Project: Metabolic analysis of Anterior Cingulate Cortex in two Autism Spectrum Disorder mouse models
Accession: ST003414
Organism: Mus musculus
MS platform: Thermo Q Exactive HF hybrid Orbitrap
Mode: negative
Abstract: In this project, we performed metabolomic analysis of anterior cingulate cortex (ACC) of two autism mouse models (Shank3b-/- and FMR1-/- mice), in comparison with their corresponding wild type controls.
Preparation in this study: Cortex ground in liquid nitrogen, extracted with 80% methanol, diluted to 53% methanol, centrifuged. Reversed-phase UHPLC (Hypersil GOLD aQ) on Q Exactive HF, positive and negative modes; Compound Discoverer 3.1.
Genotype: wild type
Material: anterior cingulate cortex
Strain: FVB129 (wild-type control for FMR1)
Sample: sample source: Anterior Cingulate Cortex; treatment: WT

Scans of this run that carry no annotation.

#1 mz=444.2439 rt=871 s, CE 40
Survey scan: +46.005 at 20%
73.0684(58);116.9289(73);129.8972(64);132.0486(64);285.2557(69);299.8631(60);302.2894(172);325.3396(63);444.2432(999).

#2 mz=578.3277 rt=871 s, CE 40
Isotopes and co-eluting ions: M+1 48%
65.0098(307);74.0248(387);99.0564(457);128.0356(870);137.0932(347);143.0466(793);253.2190(657);254.0808(509);254.2212(497);272.0886(508);279.2331(596);302.2811(999);578.3241(945).

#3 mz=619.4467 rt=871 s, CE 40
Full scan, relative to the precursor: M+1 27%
59.0141(719);78.9591(388);152.9678(259);166.1234(251);244.0826(308);297.2439(999);302.2855(373);365.2013(487);616.8357(310).

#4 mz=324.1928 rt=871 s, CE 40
76.9704(177);78.9670(180);152.9857(73);187.0822(61);221.0641(48);255.0465(52);304.1839(61);306.1832(362);308.1652(49);324.1924(999).

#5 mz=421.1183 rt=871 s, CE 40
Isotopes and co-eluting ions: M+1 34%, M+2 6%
99.9261(79);177.9036(64);183.0128(79);233.9109(176);234.9190(114);236.8626(131);237.8699(244);246.9195(40);251.9223(273);261.9428(114);302.2855(45);339.2010(275);406.0944(91);421.1180(999).

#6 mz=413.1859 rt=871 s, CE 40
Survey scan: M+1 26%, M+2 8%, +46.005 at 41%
154.9477(263);155.9474(125);166.8683(21);168.9633(999);169.9632(540);170.9593(21);186.9740(62);187.9735(33);302.2860(60);364.1506(51);382.1601(59);396.1762(29);398.1534(33).

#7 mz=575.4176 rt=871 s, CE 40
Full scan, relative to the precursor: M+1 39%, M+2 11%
253.1866(26);253.2180(999);253.2498(26);302.3015(29).

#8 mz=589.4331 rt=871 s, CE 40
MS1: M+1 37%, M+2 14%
78.9596(83);236.0178(55);253.2179(999);302.2869(213);386.0518(52);529.3112(67).

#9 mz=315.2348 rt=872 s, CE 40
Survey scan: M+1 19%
59.7234(374);68.1170(444);80.7119(457);87.3825(420);115.7408(518);214.7166(494);231.7113(472);288.1478(433);302.3050(999).

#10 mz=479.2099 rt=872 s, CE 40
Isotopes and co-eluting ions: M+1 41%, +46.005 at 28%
115.9208(94);116.9286(333);161.9725(65);178.0605(64);234.9885(155);252.9959(72);302.2825(122);435.1333(69);476.1838(81);479.2110(999).

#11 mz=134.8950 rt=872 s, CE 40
99.9259(55);120.9772(26);134.8950(999).

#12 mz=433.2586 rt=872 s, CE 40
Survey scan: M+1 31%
70.0436(120);78.9593(639);152.9964(999);302.3054(276).

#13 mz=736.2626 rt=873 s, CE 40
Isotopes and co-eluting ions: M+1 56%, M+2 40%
78.9592(999);137.9156(170);220.7473(170);255.2332(232);302.2667(329);302.3046(549);342.8766(241);736.2551(250).

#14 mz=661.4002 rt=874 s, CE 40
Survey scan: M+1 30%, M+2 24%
202.9614(445);209.2345(480);302.2945(999);389.4547(446);575.4730(426).

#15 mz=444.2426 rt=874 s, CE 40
63.2056(59);80.6540(55);101.8469(60);332.7794(72);444.2429(999).

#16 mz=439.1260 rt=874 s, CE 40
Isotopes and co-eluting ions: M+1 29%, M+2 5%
99.9261(862);115.9209(51);183.0125(111);218.9758(160);282.9387(29);339.2008(47);375.1642(356);439.1256(999).

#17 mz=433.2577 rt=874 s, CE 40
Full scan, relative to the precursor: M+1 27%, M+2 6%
75.0757(119);78.9594(631);105.0174(536);106.1254(132);152.9963(999);283.2431(393);302.2718(253);302.3076(322);327.2321(644).

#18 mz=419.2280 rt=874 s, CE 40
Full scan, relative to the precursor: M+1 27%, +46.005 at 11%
51.0424(114);58.9081(130);175.0199(142);249.9272(132);278.8188(135);302.3080(133);346.7066(129);351.7691(150);353.9932(128);405.2125(999);419.2285(983).

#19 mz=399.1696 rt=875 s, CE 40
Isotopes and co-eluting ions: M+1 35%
154.9478(999);172.9583(67);302.3022(33);363.1482(21);399.1696(109).

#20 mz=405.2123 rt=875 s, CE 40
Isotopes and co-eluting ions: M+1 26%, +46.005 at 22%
74.9796(136);89.9687(140);225.0918(160);270.2622(150);302.2829(452);378.7381(154);391.1965(614);405.2136(999).

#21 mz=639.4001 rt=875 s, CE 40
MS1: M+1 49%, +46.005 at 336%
101.0246(41);101.1375(45);250.9451(46);302.2882(174);303.2307(40);363.1505(345);395.1756(999);639.3972(251).

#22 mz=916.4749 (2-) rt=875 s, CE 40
149.1236(107);150.8693(116);195.1597(91);218.1306(91);290.0891(256);598.4916(120);800.1710(102);916.4763(999);1294.3673(130);1583.6960(109).

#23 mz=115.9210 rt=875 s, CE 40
99.9260(380);100.9263(11);115.9209(999).

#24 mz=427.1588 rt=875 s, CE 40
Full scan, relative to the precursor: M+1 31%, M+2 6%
99.9261(939);100.9336(57);115.9210(999);116.9289(417);154.9481(32);168.9634(227);182.9790(457);239.0018(25);302.3048(23);363.1492(33);395.1758(95);409.1470(42);411.1692(43);423.1259(45).

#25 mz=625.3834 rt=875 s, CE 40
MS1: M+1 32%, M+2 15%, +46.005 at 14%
78.9589(20);210.9564(61);212.9364(26);259.2428(24);302.2652(27);302.3055(51);303.2331(416);363.1491(339);365.1281(78);381.1020(21);381.1601(999);381.2424(22);609.3445(28);625.3826(201).

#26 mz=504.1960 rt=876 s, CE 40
59.0140(336);78.9592(213);176.0206(99);213.8869(49);224.0700(60);279.2334(999);283.2426(145);327.2328(180);328.2357(124);365.9786(61);471.3593(60);480.3625(48);504.1940(621).

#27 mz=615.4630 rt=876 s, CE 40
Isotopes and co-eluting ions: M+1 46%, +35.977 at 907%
262.2456(288);302.2852(999);318.0311(315);606.4330(317).

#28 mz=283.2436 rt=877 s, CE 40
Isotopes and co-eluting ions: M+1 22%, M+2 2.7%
65.0399(13);67.0551(8);93.0710(12);105.0707(7);107.0869(26);115.0555(19);117.0715(14);119.0864(8);133.1016(6);177.1652(15);191.1811(16);229.1962(25);281.2266(6);283.2410(999).

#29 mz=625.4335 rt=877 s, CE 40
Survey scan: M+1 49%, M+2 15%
59.0140(38);259.2443(53);303.2333(999);363.1495(97);365.1301(30);381.1600(315).

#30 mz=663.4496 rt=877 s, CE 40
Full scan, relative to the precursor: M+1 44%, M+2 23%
59.0140(75);78.9597(98);80.9292(66);283.2441(536);302.2743(157);302.3109(160);308.8682(83);327.2330(999);565.9662(72).

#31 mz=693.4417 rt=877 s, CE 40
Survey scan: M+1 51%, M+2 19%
119.9813(37);120.9772(391);138.9881(105);231.0112(38);273.1943(41);283.2439(181);302.2853(61);327.2332(496);364.2027(71);365.2001(999).

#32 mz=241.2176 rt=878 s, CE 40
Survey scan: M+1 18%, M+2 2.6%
241.1714(6);241.2175(999);241.2638(5);241.2793(12).

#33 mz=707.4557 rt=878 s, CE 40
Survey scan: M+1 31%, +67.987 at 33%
78.9595(248);96.9604(366);134.9925(816);242.7460(262);283.2421(361);327.2335(908);328.2292(305);379.2165(444);381.2303(999).

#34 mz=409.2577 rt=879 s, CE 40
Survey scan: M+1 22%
59.0140(429);78.9592(364);96.9698(46);105.0175(481);152.9965(705);259.2443(74);283.2437(91);302.2779(87);303.1932(47);303.2332(999);304.2365(139);327.2344(332);337.2180(53);352.2412(44).

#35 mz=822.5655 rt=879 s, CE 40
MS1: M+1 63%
64.9718(97);78.9591(194);255.2330(999);268.9621(101);279.2332(218);283.2424(140);302.2784(147);302.3131(144);303.2328(229);321.7787(95);327.2325(472);480.3077(434);504.3078(306);730.7133(101).

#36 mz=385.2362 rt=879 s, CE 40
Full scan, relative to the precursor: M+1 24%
59.0140(297);205.1973(21);259.2436(80);302.3017(25);303.2331(999);385.2365(255).

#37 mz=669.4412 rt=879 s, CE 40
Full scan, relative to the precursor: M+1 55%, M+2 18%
59.0140(23);119.9811(48);120.9773(427);138.9879(99);202.9527(21);302.2784(83);303.2331(504);347.1861(27);364.2045(49);365.2003(999);605.8797(25);659.5234(25).

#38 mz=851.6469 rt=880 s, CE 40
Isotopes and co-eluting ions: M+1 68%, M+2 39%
59.0141(31);259.2434(45);303.1928(29);303.2332(999);303.2734(23);485.2796(26);607.3715(25).

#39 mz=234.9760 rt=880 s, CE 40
59.0140(999);148.9396(34);190.9868(20);207.9538(57);234.9768(32).

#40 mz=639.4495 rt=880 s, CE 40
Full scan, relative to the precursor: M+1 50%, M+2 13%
59.0139(58);259.2433(59);302.3026(27);303.2333(999);303.2738(28);363.1502(120);379.1428(24);395.1750(326).

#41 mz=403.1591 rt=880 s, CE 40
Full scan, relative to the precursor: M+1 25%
99.9261(999);100.9337(41);115.9210(521);116.9288(668);253.0168(41);266.0262(28);302.2947(39);321.1922(33);385.1472(50);399.1259(38);403.1590(376).

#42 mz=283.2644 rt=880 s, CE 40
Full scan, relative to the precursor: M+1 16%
70.8161(16);283.2658(999).

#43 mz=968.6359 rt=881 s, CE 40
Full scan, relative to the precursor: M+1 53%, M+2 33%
129.8997(31);239.1318(27);259.2451(32);302.2670(50);302.3072(81);303.2334(202);398.4173(32);742.2497(30);968.6351(999).

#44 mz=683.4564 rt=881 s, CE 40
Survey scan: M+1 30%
78.9590(163);134.9929(999);153.0038(245);186.0522(103);192.2367(116);248.1039(97);303.2334(994);312.2362(125);347.1890(247);358.4120(137);365.1982(322);379.2173(979);648.4087(111).

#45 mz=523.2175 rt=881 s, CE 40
64.9727(63);78.9593(212);116.9291(126);131.0140(189);152.9963(376);154.0007(66);278.9966(136);302.3022(344);391.1969(153);409.2068(219);436.2562(102);505.2099(999).

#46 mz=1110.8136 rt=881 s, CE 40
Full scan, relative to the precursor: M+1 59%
78.9592(53);88.0622(30);127.9573(24);259.2442(75);281.2485(245);303.2332(999);303.2657(23);419.0918(24);467.8841(27);470.3298(24);506.3233(27);540.0346(25);792.5548(557).

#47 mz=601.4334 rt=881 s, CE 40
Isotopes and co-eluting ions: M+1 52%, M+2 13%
279.2336(999).

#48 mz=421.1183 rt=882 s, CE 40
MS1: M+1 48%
99.9260(95);177.9035(76);233.9115(148);234.9192(109);235.8914(34);236.8621(135);236.8987(45);237.8702(189);246.9192(32);251.9225(231);261.9433(117);403.1086(43);406.0957(65);421.1180(999).

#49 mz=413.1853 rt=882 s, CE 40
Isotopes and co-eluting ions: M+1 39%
133.0094(26);154.9477(227);168.9633(999);186.9731(71);279.2344(21);363.1489(26);381.1604(41);395.1763(24);413.1861(143).

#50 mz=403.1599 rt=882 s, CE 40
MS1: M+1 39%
76.9701(65);99.9261(999);115.9210(529);116.9288(610);127.9569(35);274.7320(36);302.2870(111);303.1835(94);304.3336(31);321.1926(177);385.1489(40);385.3148(66);399.1310(35);403.1568(442).

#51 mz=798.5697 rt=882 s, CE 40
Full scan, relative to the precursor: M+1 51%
59.0141(88);78.9593(110);82.1032(69);152.9964(97);224.1648(75);255.2333(999);302.3034(92);303.2331(805);367.1281(65);480.3097(525);780.4028(99).

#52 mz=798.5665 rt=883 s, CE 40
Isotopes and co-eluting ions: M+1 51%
78.9592(190);111.9859(149);153.1049(170);217.1790(139);252.9434(146);255.2335(999);302.2670(154);302.3020(347);303.2333(972);479.0686(165);480.3120(718);544.1533(149).

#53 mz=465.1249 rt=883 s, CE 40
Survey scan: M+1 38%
59.0139(91);99.0738(82);99.9264(78);116.9287(865);142.9253(139);233.9114(127);236.8597(96);237.8679(128);243.1369(83);251.9210(243);261.9442(142);302.2863(271);421.1167(694);465.1255(999).

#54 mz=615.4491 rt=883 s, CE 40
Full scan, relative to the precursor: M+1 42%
279.2336(999).

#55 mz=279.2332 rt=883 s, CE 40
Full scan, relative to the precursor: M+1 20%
261.2217(7);279.2335(999).

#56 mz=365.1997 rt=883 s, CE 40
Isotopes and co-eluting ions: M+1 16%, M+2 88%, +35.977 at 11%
120.9773(999);138.9881(207);302.3100(48);365.1987(307).

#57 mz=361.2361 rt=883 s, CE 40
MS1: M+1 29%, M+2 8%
59.0140(201);279.2334(999);279.2847(22);361.2388(230).

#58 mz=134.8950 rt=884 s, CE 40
66.0599(10);99.9260(55);120.9773(44);134.8949(999).

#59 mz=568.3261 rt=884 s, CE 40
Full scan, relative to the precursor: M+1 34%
78.9593(585);96.9695(47);101.0247(999);152.9962(877);169.1391(42);184.0773(45);255.2333(430);302.2915(146);452.2776(190);481.2345(301);536.2985(75);543.2782(45);568.3246(81).

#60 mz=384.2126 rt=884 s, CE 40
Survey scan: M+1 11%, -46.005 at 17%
59.0140(999);60.0172(130);61.0180(55);104.0210(122);147.0587(48);224.8383(48);279.2337(83);302.2742(88);302.3108(98);324.1921(80).

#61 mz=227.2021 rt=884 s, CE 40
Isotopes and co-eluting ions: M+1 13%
220.8703(28);227.2019(999).

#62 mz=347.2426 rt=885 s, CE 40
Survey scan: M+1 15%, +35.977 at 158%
59.0140(409);80.9653(999);128.0581(79);161.0467(85);243.0899(99);279.2335(161).

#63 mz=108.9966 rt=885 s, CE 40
60.9751(60);76.9703(999);90.9856(64);94.9808(242);108.9965(351).

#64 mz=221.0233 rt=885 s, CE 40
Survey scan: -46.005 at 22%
85.1084(33);88.0060(37);89.0026(112);203.0140(40);221.0238(999).

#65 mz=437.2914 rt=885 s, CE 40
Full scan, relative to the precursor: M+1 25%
59.0140(978);78.9592(899);152.9961(999);172.9429(432);302.2776(608);302.3130(600);308.2982(294).

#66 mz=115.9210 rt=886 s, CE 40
99.9260(372);100.9263(11);115.9209(999).

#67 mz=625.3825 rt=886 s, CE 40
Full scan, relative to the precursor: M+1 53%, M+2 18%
78.9591(23);115.9212(33);207.9681(21);210.9565(65);212.9352(26);302.2952(27);363.1489(340);365.1273(75);381.1033(23);381.1599(999);381.2191(21);609.3486(24);625.3831(208).

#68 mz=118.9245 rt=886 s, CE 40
99.9259(24);101.9243(54);115.8627(13);118.9246(999).

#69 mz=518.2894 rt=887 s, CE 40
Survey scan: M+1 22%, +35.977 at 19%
61.9454(98);78.9593(316);152.9958(147);242.8953(89);255.2342(999);302.2917(447);382.3816(85);391.2257(115);412.0916(112);518.2871(222).

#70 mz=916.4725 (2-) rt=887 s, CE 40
152.9957(52);206.4309(59);271.8144(52);283.2664(71);290.0879(170);646.1144(64);697.4303(55);703.2208(53);842.5659(93);913.4435(60);916.4752(999);1389.9661(62);1542.8304(128);1543.8245(109).

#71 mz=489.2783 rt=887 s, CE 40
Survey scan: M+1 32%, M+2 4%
131.0134(24);267.0797(69);283.1111(999);300.0772(47).

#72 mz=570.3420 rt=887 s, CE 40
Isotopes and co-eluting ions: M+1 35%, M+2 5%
78.9592(955);152.9962(999);255.2345(634);302.2856(278);403.7429(108);409.2359(924);435.2527(186).

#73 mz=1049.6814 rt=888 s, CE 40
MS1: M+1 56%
78.9592(103);101.1410(21);168.0439(21);224.0695(69);242.0778(22);255.2022(27);255.2335(935);255.2651(27);302.2907(37);480.2299(35);480.3098(999);554.3477(37).

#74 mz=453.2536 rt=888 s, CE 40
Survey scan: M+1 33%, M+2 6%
59.0140(999);76.9516(59);78.9591(120);99.9260(88);149.0092(77);236.8341(52);255.2323(70);256.2379(238);302.2953(191);303.1817(69);350.1541(59);393.2340(163);400.6686(49).

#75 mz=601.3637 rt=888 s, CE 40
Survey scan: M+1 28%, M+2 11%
78.9593(34);79.9574(105);96.9603(524);98.0600(37);202.9557(37);357.2242(81);471.4471(37);601.3631(999).

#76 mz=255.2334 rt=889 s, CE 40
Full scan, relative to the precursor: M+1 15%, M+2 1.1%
255.1493(7);255.2333(999);255.2984(14).

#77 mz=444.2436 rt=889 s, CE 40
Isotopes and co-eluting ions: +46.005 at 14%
142.9255(52);270.0771(33);292.7605(42);302.2886(124);311.3588(33);352.1714(36);440.7345(37);444.2444(999).

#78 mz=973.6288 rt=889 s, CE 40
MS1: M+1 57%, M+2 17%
78.9591(193);196.0383(92);281.2492(934);372.9802(43);380.2734(42);414.2767(61);478.2938(999);752.8026(46).

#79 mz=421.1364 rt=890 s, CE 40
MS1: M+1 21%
85.9284(47);115.9209(503);116.9289(999);133.0103(58);177.0167(120);180.8908(611);390.7693(65);401.2354(64).

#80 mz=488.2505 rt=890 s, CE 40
112.0166(155);130.0179(335);131.0138(365);177.9563(116);186.8229(154);356.2296(198);357.2265(191);444.2411(235);488.2502(999).

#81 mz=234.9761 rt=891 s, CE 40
59.0140(999);148.9393(37);190.9861(21);207.9525(42);234.9755(24).

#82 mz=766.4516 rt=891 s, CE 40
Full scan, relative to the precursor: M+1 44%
59.0141(256);78.9593(421);109.0656(400);185.0827(245);211.0980(303);255.2330(999);281.2492(353);302.2887(925);517.0237(254);632.6577(231);674.4014(454);692.1852(277);692.4084(407).

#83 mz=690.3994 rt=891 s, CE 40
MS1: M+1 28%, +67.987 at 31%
78.9589(979);79.8904(193);140.0117(236);160.0185(212);255.2324(535);281.2483(478);302.2850(999);338.1095(222);480.3071(601);525.9771(237).

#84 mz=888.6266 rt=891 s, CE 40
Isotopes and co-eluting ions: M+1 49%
73.0680(196);78.9593(776);87.0580(164);96.9604(935);115.9211(518);152.9974(175);283.2666(207);888.6221(999).

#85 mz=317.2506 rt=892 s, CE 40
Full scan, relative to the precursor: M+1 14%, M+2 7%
85.8738(182);124.9306(190);197.2502(233);302.2959(654);317.2495(999).

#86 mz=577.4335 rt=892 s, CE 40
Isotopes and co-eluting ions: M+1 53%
51.0612(36);78.9590(45);149.1496(35);194.7984(40);218.0880(37);255.2332(999);302.2872(147).

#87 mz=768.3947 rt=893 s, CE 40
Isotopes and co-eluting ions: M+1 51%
78.9592(999);101.1354(202);152.9969(869);283.2660(615);331.3833(177);514.4031(209);516.7087(183);649.3380(434);736.3656(354).

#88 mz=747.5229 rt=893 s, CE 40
72.0461(117);78.9589(610);82.0968(109);85.0014(112);140.1847(115);152.9961(457);255.2340(639);274.1388(125);281.2487(999);283.2643(374);302.2797(269);302.3166(256);460.0588(124);747.5151(679).

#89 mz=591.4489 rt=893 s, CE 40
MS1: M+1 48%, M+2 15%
255.2335(999).

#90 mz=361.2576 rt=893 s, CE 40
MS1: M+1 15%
104.0210(73);105.0175(999);255.2333(574);256.2382(80);269.9002(42);302.2808(109).

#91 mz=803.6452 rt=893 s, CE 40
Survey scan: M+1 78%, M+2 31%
255.2336(999);547.4050(45).
